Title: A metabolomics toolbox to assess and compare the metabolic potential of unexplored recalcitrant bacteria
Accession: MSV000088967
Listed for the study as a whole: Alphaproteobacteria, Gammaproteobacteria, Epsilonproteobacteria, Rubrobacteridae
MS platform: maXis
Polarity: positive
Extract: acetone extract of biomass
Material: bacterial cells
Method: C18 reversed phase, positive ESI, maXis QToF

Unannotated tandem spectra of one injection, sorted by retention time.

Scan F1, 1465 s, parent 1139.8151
mz,intensity
1139.815,100
859.576,5
857.561,4
858.566,2
860.577,2
931.596,1
861.578,1
1137.856,1
929.578,1
577.325,1
1041.709,1
815.551,1

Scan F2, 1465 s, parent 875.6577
mz,intensity
875.658,100

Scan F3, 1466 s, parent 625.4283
mz,intensity
625.428,100
309.278,1
622.931,1
307.264,1

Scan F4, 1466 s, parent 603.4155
mz,intensity
603.415,100
309.280,1

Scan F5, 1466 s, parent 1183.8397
mz,intensity
1183.839,100
903.600,4
901.584,4
902.590,2
904.603,2
621.344,1
973.604,1
975.616,1
905.600,1

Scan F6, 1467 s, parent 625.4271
mz,intensity
625.427,100
309.278,1
307.264,1

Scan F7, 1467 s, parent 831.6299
mz,intensity
831.630,100
625.424,1
226.951,1
625.931,1

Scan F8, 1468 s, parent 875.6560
mz,intensity
875.656,100

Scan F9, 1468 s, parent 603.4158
mz,intensity
603.415,100
602.435,15
602.938,9

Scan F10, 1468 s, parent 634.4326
mz,intensity
634.433,100
603.416,6
603.918,3
309.279,2
632.449,1

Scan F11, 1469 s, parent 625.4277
mz,intensity
625.427,100
309.278,1
307.263,1

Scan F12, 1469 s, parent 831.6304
mz,intensity
831.630,100
226.951,1
625.932,1

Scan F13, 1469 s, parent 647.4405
mz,intensity
647.440,100
612.419,2
612.919,2
309.278,1
307.265,1
581.400,1
613.422,1
577.479,1

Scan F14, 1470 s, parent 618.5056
mz,intensity
618.505,100
348.249,3
80.947,2
255.232,1
309.278,1

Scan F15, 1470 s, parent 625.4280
mz,intensity
625.429,100
309.279,1
307.264,1

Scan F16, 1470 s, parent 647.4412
mz,intensity
647.442,100
309.279,2
307.264,1
612.418,1
310.281,1

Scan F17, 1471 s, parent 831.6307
mz,intensity
831.631,100

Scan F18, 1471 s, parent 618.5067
mz,intensity
618.506,100
348.251,3
80.947,2
309.279,1

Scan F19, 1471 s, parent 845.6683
mz,intensity
845.668,100
640.487,1
370.234,1

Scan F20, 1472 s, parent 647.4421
mz,intensity
647.442,100
309.280,2
307.264,2
308.268,1

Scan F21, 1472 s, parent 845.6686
mz,intensity
845.670,100
640.490,1
370.233,1

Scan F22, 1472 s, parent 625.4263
mz,intensity
625.430,100
309.279,1
307.263,1

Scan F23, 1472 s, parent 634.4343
mz,intensity
634.434,100
309.280,4
307.264,3
632.449,2
603.417,2
283.263,1
308.267,1

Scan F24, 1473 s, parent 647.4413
mz,intensity
647.442,100
309.280,2
307.264,2
310.283,1

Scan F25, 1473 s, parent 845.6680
mz,intensity
845.669,100
640.489,1

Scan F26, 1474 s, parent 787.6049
mz,intensity
787.605,100
647.440,1

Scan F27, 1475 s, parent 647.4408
mz,intensity
647.440,100
309.279,3
307.263,2
310.282,1
308.266,1

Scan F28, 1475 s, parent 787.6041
mz,intensity
787.604,100
787.041,2
786.539,1
787.540,1
787.512,1

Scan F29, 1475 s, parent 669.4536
mz,intensity
669.454,100
634.433,4
634.937,3
309.279,2
307.263,2
635.437,1
310.281,1
667.549,1
603.412,1
81.070,1

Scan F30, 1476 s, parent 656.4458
mz,intensity
656.446,100
589.479,5
625.426,5
653.970,4
654.467,3
625.930,2
281.247,2
309.279,2
590.483,2
90.977,1
310.282,1
626.435,1
